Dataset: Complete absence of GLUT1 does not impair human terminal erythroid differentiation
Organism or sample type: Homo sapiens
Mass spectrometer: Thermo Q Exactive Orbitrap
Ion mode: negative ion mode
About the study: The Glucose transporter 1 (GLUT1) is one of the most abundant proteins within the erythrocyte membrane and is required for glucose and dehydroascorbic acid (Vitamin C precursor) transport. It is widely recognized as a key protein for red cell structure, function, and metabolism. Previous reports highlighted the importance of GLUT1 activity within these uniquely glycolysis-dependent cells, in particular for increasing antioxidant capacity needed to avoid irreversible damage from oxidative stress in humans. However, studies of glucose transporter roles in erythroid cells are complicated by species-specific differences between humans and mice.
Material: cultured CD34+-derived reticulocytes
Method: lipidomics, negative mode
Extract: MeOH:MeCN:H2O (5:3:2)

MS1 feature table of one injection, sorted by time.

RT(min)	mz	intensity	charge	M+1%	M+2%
1.83	337.008	2.6e4	-	-	-
1.83	894.157	1.4e4	1	74	-
1.83	146.071	1.1e4	-	-	-
1.83	505.988	1.1e4	-	-	-
1.83	253.144	1.1e4	-	-	-
1.83	207.878	9.9e3	-	-	-
1.84	350.126	2.0e5	-	-	-
1.84	347.151	9.4e4	-	-	-
1.84	489.249	7.3e4	1	32	-
1.84	483.275	6.5e4	-	-	-
1.84	437.254	6.4e4	-	-	-
1.84	235.978	5.6e4	-	-	-
1.84	617.777	5.5e4	2	48	-
1.84	241.240	4.5e4	-	-	-
1.84	365.073	3.2e4	-	-	-
1.84	398.266	3.0e4	-	-	-
1.84	366.099	2.2e4	-	-	-
1.84	238.913	1.8e4	-	-	-
1.84	251.165	1.6e4	-	-	-
1.84	130.086	1.3e4	-	-	-
1.84	139.075	1.3e4	-	-	-
1.84	177.091	1.1e4	-	-	-
1.84	185.910	1.1e4	-	-	-
1.84	299.026	2.8e4	-	-	-
1.84	348.275	2.1e4	-	-	-
1.84	525.665	1.8e4	-	-	-
1.84	355.249	1.6e4	-	-	-
1.84	567.260	1.6e4	-	-	-
1.84	229.181	1.4e4	-	-	-
1.84	133.039	1.3e4	-	-	-
1.84	146.081	1.2e4	-	-	-
1.84	139.050	1.2e4	-	-	-
1.84	238.948	1.1e4	-	-	-
1.84	145.097	9.2e3	-	-	-
1.85	922.566	1.7e4	-	-	-
1.85	158.089	1.1e4	-	-	-
1.85	479.276	1.1e4	-	-	-
1.85	178.087	1.0e4	-	-	-
1.86	203.029	1.9e4	-	-	-
1.86	208.097	1.4e4	-	-	-
1.86	428.874	1.3e4	-	-	-
1.86	382.307	1.3e4	-	-	-
1.86	447.134	1.0e4	-	-	-
1.87	379.156	1.8e4	-	-	-
1.87	182.075	1.1e4	-	-	-
1.88	257.155	5.0e4	-	-	-
1.88	321.174	3.9e4	1	28	-
1.88	495.215	1.9e4	-	-	-
1.88	382.131	1.8e4	-	-	-
1.88	179.859	1.2e4	-	-	-
1.88	877.141	1.1e4	-	-	-
1.88	350.210	6.4e4	-	-	-
1.88	217.087	1.7e4	-	-	-
1.88	585.287	1.6e4	-	-	-
1.88	239.165	1.5e4	-	-	-
1.88	227.989	1.2e4	-	-	-
1.88	145.050	8.0e3	-	-	-
1.89	261.186	2.3e4	-	-	-
1.89	379.249	2.2e4	-	-	-
1.89	437.208	1.2e4	-	-	-
1.89	969.191	1.0e4	-	-	-
1.89	719.344	8.6e3	-	-	-
1.90	567.333	3.6e4	-	-	-
1.90	501.135	3.1e4	-	-	-
1.90	291.197	1.5e5	1	17	-
1.90	467.301	6.9e4	1	25	-
1.90	815.179	1.3e4	-	-	-
1.90	162.939	1.2e4	-	-	-
1.91	305.176	3.0e4	-	-	-
1.91	285.207	2.7e4	-	-	-
1.91	141.054	1.3e4	-	-	-
1.91	199.108	1.1e4	-	-	-
1.91	231.943	1.1e4	-	-	-
1.91	169.061	1.0e4	-	-	-
1.91	182.118	1.0e4	-	-	-
1.91	182.950	9.7e3	-	-	-
1.92	835.428	1.8e4	-	-	-
1.92	365.233	1.5e4	-	-	-
1.92	449.255	1.3e4	-	-	-
1.93	429.301	4.7e4	-	-	-
1.93	305.212	2.2e4	-	-	-
1.93	255.124	8.7e3	-	-	-
1.93	314.078	1.0e5	-	-	-
1.93	315.075	7.6e4	-	-	-
1.93	298.046	6.2e4	-	-	-
1.93	299.044	5.0e4	-	-	-
1.95	319.228	8.5e4	-	-	-
1.95	754.452	2.6e4	1	50	-
1.95	413.291	1.6e4	-	-	-
1.95	227.989	1.3e4	-	-	-
1.95	162.019	1.1e4	-	-	-
1.95	293.212	1.2e5	1	22	-
1.95	394.152	8.8e4	-	-	-
1.95	391.178	5.2e4	-	-	-
1.95	164.344	3.9e4	-	-	-
1.95	321.243	1.6e4	-	-	-
1.95	437.291	1.4e4	-	-	-
1.95	273.135	1.2e4	-	-	-
1.95	383.280	1.2e4	-	-	-
1.95	894.157	1.1e4	-	-	-
1.95	203.999	1.1e4	-	-	-
1.95	346.056	9.8e3	-	-	-
1.96	235.978	4.6e4	-	-	-
1.96	323.169	3.3e4	-	-	-
1.96	663.292	2.6e4	-	-	-
1.96	281.212	2.5e4	-	-	-
1.96	536.181	1.8e4	-	-	-
1.96	331.141	1.6e4	-	-	-
1.96	146.071	1.3e4	-	-	-
1.96	262.156	1.2e4	-	-	-
1.97	422.328	1.3e5	1	29	-
1.97	451.270	1.1e5	-	-	-
1.97	296.231	5.9e4	-	-	-
1.97	327.254	2.9e4	-	-	-
1.97	526.673	2.2e4	-	-	-
1.97	346.260	1.4e4	-	-	-
1.97	1158.169	1.4e4	-	-	-
1.97	237.973	1.3e4	-	-	-
1.97	291.160	1.2e5	1	17	-
1.97	497.291	1.0e5	-	-	-
1.97	270.216	7.6e4	-	-	-
1.97	913.427	3.1e4	-	-	-
1.97	168.002	2.6e4	-	-	-
1.97	509.297	1.3e4	-	-	-
1.97	192.102	8.9e3	-	-	-
1.98	279.164	1.8e5	1	17	-
1.98	519.296	1.0e5	1	35	-
1.98	248.174	1.9e4	-	-	-
1.98	134.046	1.2e4	-	-	-
1.98	481.353	1.1e4	-	-	-
1.98	173.045	1.1e4	-	-	-
1.98	182.093	1.0e4	-	-	-
1.99	211.170	8.2e4	-	-	-
1.99	492.220	7.4e4	2	55	-
1.99	257.212	3.7e4	-	-	-
1.99	202.029	2.7e4	-	-	-
1.99	506.349	2.6e4	-	-	-
1.99	1157.168	1.1e4	-	-	-
2.00	701.334	9.1e4	1	41	-
2.00	413.210	6.7e4	-	-	-
2.00	438.178	5.0e4	-	-	-
2.00	477.214	4.1e4	-	-	-
2.00	321.220	1.6e4	-	-	-
2.00	284.162	1.5e4	-	-	-
2.00	223.082	1.3e4	-	-	-
2.00	271.119	1.3e4	-	-	-
2.01	393.172	6.4e4	-	-	-
2.01	183.011	3.0e4	-	-	-
2.01	327.146	2.2e4	-	-	-
2.01	159.938	1.8e4	-	-	-
2.01	199.850	1.6e4	-	-	-
2.01	249.892	1.5e4	-	-	-
2.01	162.066	1.3e4	-	-	-
2.01	201.076	1.1e4	-	-	-
2.02	171.884	9.3e4	-	-	-
2.02	661.384	6.8e4	-	-	-
2.02	301.181	6.5e4	-	-	-
2.02	247.892	5.6e4	-	-	-
2.02	219.875	5.6e4	-	-	-
2.02	396.146	5.0e4	-	-	-
2.02	223.170	3.9e4	-	-	-
2.02	162.060	3.4e4	-	-	-
2.02	197.906	2.3e4	-	-	-
2.02	211.946	2.2e4	-	-	-
2.02	1177.179	1.7e4	-	-	-
2.02	243.124	1.6e4	-	-	-
2.02	198.077	1.5e4	-	-	-
2.02	251.059	1.3e4	-	-	-
2.02	199.901	1.1e4	-	-	-
2.02	617.358	1.1e5	-	-	-
2.02	325.078	9.1e4	1	18	-
2.02	495.381	7.8e4	-	-	-
2.02	228.979	4.6e4	-	-	-
2.02	317.212	2.4e4	-	-	-
2.02	445.296	2.3e4	-	-	-
2.02	195.855	2.1e4	-	-	-
2.02	256.200	1.6e4	-	-	-
2.02	157.050	1.2e4	-	-	-
2.02	253.144	1.0e4	-	-	-
2.04	291.200	1.6e5	1	15	-
2.04	481.258	2.6e4	-	-	-
2.04	152.910	1.5e4	-	-	-
2.04	690.179	1.4e4	-	-	-
2.04	939.442	1.3e4	-	-	-
2.04	239.165	1.2e4	-	-	-
2.04	160.097	1.2e4	-	-	-
2.04	690.215	6.8e4	-	-	-
2.04	544.305	5.2e4	1	36	-
2.04	347.223	5.0e4	-	-	-
2.04	675.187	3.2e4	-	-	-
2.04	231.943	1.5e4	-	-	-
2.05	457.191	4.5e4	-	-	-
2.05	182.921	3.7e4	-	-	-
2.05	385.187	1.6e4	-	-	-
2.05	271.192	1.4e4	-	-	-
2.05	184.918	1.0e4	-	-	-
2.06	555.273	1.6e5	1	30	-
2.06	407.265	7.7e4	-	-	-
2.06	180.923	5.6e4	-	-	-
2.06	369.312	5.6e4	-	-	-
2.06	364.226	4.7e4	-	-	-
2.06	299.223	3.9e4	-	-	-
2.06	706.412	3.1e4	-	-	-
2.06	632.173	2.0e4	-	-	-
2.06	621.295	1.4e4	-	-	-
2.07	674.184	7.6e4	-	-	-
2.07	595.289	4.1e4	-	-	-
2.07	445.317	1.7e4	-	-	-
2.07	648.168	1.3e4	-	-	-
2.08	495.369	5.8e4	-	-	-
2.08	306.077	4.9e4	-	-	-
2.08	321.244	3.4e4	-	-	-
2.08	337.185	2.8e4	-	-	-
2.08	375.291	2.3e4	-	-	-
2.09	611.037	6.6e4	-	-	-
2.09	281.174	4.9e4	-	-	-
2.09	323.190	4.3e4	-	-	-
2.09	235.170	3.8e4	-	-	-
2.09	585.344	3.1e4	-	-	-
2.09	365.233	2.1e5	1	23	-
2.09	333.156	8.4e4	-	-	-
2.09	761.391	7.1e4	1	55	-
2.09	220.146	4.9e4	-	-	-
2.09	219.113	1.2e4	-	-	-
2.10	567.297	1.1e5	1	41	-
2.10	498.263	1.1e5	1	30	-
2.10	263.165	5.6e4	-	-	-
2.10	392.157	4.8e4	-	-	-
2.10	333.244	3.5e4	-	-	-
2.10	311.150	1.4e4	-	-	-
2.10	310.178	1.3e4	-	-	-
2.11	940.575	5.1e4	1	52	-
2.11	812.492	4.7e4	1	42	-
2.11	526.315	4.2e4	-	-	-
2.11	691.218	3.3e4	-	-	-
2.11	241.156	1.5e4	-	-	-
2.11	201.021	1.4e4	-	-	-
2.11	589.338	1.3e4	-	-	-
2.12	378.157	7.3e4	-	-	-
2.12	375.182	4.3e4	-	-	-
2.12	561.251	4.2e4	-	-	-
2.12	546.284	4.2e4	-	-	-
2.12	570.322	4.1e4	1	51	-
2.12	694.359	3.6e4	-	-	-
2.12	549.322	2.7e4	-	-	-
2.12	905.560	1.8e4	-	-	-
2.12	216.999	1.8e4	-	-	-
2.12	150.001	1.7e4	-	-	-
2.12	315.182	1.3e4	-	-	-
2.12	206.093	1.2e4	-	-	-
2.12	280.236	1.2e4	-	-	-
2.12	1158.169	1.1e4	-	-	-
2.12	877.145	1.0e4	-	-	-
2.12	309.244	9.3e3	-	-	-
2.12	341.270	3.6e4	-	-	-
2.12	367.216	2.9e4	-	-	-
2.12	170.832	2.5e4	-	-	-
2.12	343.170	2.3e4	-	-	-
2.12	254.221	1.9e4	-	-	-
2.12	906.570	1.8e4	-	-	-
2.12	243.894	1.5e4	-	-	-
2.12	383.280	1.5e4	-	-	-
2.12	255.219	1.0e4	-	-	-
2.13	283.228	7.6e4	1	24	-
2.13	214.144	1.7e4	-	-	-
2.13	255.228	1.6e4	-	-	-
2.13	474.262	1.5e4	-	-	-
2.13	141.055	1.2e4	-	-	-
2.13	146.081	1.1e4	-	-	-
2.14	209.948	1.4e5	1	15	-
2.14	410.162	6.3e4	-	-	-
2.14	407.187	5.9e4	1	25	-
2.14	665.308	5.8e4	-	-	-
2.14	147.789	4.4e4	-	-	-
2.14	904.557	3.5e4	-	-	-
2.14	173.881	3.3e4	-	-	-
2.14	485.254	2.5e4	-	-	-
2.14	183.011	2.3e4	-	-	-
2.14	168.835	1.6e4	-	-	-
2.14	893.156	1.6e4	-	-	-
2.14	152.910	1.4e4	-	-	-
2.14	223.082	1.2e4	-	-	-
2.15	339.139	8.3e4	2	34	-
2.15	679.287	3.2e4	-	-	-
2.15	433.236	2.0e4	-	-	-
2.15	416.375	1.8e4	-	-	-
2.15	908.588	1.6e4	-	-	-
2.15	142.086	1.3e4	-	-	-
2.15	250.145	1.5e5	1	15	-
2.15	455.338	6.6e4	-	-	-
2.15	197.852	2.5e4	-	-	-
2.15	172.829	1.3e4	-	-	-
2.16	305.216	1.1e5	1	19	-
2.16	608.357	7.6e4	-	-	-
2.16	557.350	6.9e4	1	34	-
2.16	339.182	5.6e4	-	-	-
2.16	257.140	1.6e4	-	-	-
2.17	571.289	1.5e5	1	28	-
2.17	431.317	9.5e4	-	-	-
2.17	249.186	4.9e4	-	-	-
2.17	620.343	3.2e4	-	-	-
2.17	664.066	2.1e4	-	-	-
2.17	136.039	1.2e4	-	-	-
2.18	495.273	3.7e4	-	-	-
2.18	225.926	2.6e4	-	-	-
2.18	809.391	2.4e4	-	-	-
2.18	408.252	2.3e4	-	-	-
2.18	495.333	1.3e4	-	-	-
2.19	510.320	7.3e4	-	-	-
2.19	566.310	5.9e4	-	-	-
2.19	523.351	2.0e4	-	-	-
2.19	403.196	1.3e4	-	-	-
2.19	557.289	1.2e5	-	-	-
2.19	613.033	6.3e4	-	-	-
2.19	265.181	4.1e4	-	-	-
2.19	202.029	2.0e4	-	-	-
2.19	181.086	1.3e4	-	-	-
2.21	482.349	6.7e4	-	-	-
2.21	303.233	6.2e4	-	-	-
2.21	615.296	6.0e4	1	40	-
2.21	460.245	5.4e4	-	-	-
2.21	552.331	5.1e4	1	34	-
2.21	669.401	4.6e4	-	-	-
2.21	624.315	2.3e4	-	-	-
2.21	441.237	2.0e4	-	-	-
2.21	217.108	1.3e4	-	-	-
2.21	242.140	1.2e4	-	-	-
2.21	941.457	5.9e4	1	46	-
2.21	323.259	1.8e4	-	-	-
2.22	597.305	1.3e5	1	37	-
2.22	450.359	1.0e5	1	34	-
2.22	483.273	1.0e5	1	28	-
2.22	373.045	4.9e4	-	-	-
2.22	166.039	4.7e4	-	-	-
2.22	713.352	4.5e4	-	-	-
2.22	558.292	4.1e4	-	-	-
2.22	150.008	3.3e4	-	-	-
2.22	390.242	2.6e4	-	-	-
2.22	167.037	2.5e4	-	-	-
2.22	463.219	2.5e4	-	-	-
2.23	524.278	1.9e5	1	36	-
2.23	683.323	6.1e4	-	-	-
2.24	638.331	1.5e5	1	37	-
2.24	307.195	8.7e4	-	-	-
2.24	291.197	8.1e4	-	-	-
2.24	639.264	4.3e4	-	-	-
2.24	699.321	3.4e4	-	-	-
2.24	575.340	2.4e4	-	-	-
2.24	571.348	1.8e4	-	-	-
2.24	439.379	1.7e4	-	-	-
2.24	179.070	1.7e4	-	-	-
2.24	469.390	1.6e4	-	-	-
2.24	185.910	1.6e4	-	-	-
2.24	817.156	1.4e4	-	-	-
2.24	515.680	1.3e4	-	-	-
2.25	645.389	4.3e4	-	-	-
2.25	582.281	3.9e4	-	-	-
2.25	313.275	2.9e4	-	-	-
2.25	585.256	2.5e4	-	-	-
2.25	1116.214	1.5e4	-	-	-
2.25	159.065	1.4e4	-	-	-
2.25	133.039	1.3e4	-	-	-
2.25	522.284	5.6e4	-	-	-
2.25	409.236	5.4e4	-	-	-
2.25	267.233	5.1e4	-	-	-
2.25	421.203	3.9e4	-	-	-
2.25	708.428	3.8e4	-	-	-
2.25	424.177	3.8e4	-	-	-
2.25	136.056	3.0e4	-	-	-
2.25	355.286	2.6e4	-	-	-
2.25	652.347	2.2e4	-	-	-
2.25	630.342	2.1e4	-	-	-
2.25	449.328	1.8e4	-	-	-
2.25	309.244	1.6e4	-	-	-
2.25	1028.157	1.5e4	-	-	-
2.25	242.005	1.3e4	-	-	-
2.25	139.075	1.3e4	-	-	-
2.25	1158.169	1.3e4	1	111	-
2.26	513.310	2.0e5	1	28	-
2.26	557.336	1.2e5	-	-	-
2.26	504.309	1.2e5	1	29	-
2.26	536.336	8.9e4	1	30	-
2.26	429.286	4.3e4	-	-	-
2.26	285.244	4.2e4	-	-	-
2.26	606.342	3.9e4	-	-	-
2.26	981.488	2.4e4	-	-	-
2.26	620.321	2.4e4	-	-	-
2.26	660.350	1.6e4	-	-	-
2.26	139.006	1.2e4	-	-	-
2.26	249.892	1.2e4	-	-	-
2.26	152.082	1.1e4	-	-	-
2.27	537.322	6.7e4	-	-	-
2.27	445.296	5.6e4	-	-	-
2.27	925.462	5.2e4	1	60	-
2.27	465.322	4.6e4	-	-	-
2.27	319.231	4.4e4	-	-	-
2.27	455.338	3.5e4	-	-	-
2.27	766.410	2.8e4	-	-	-
2.27	808.427	2.4e4	-	-	-
2.27	462.228	2.1e4	-	-	-
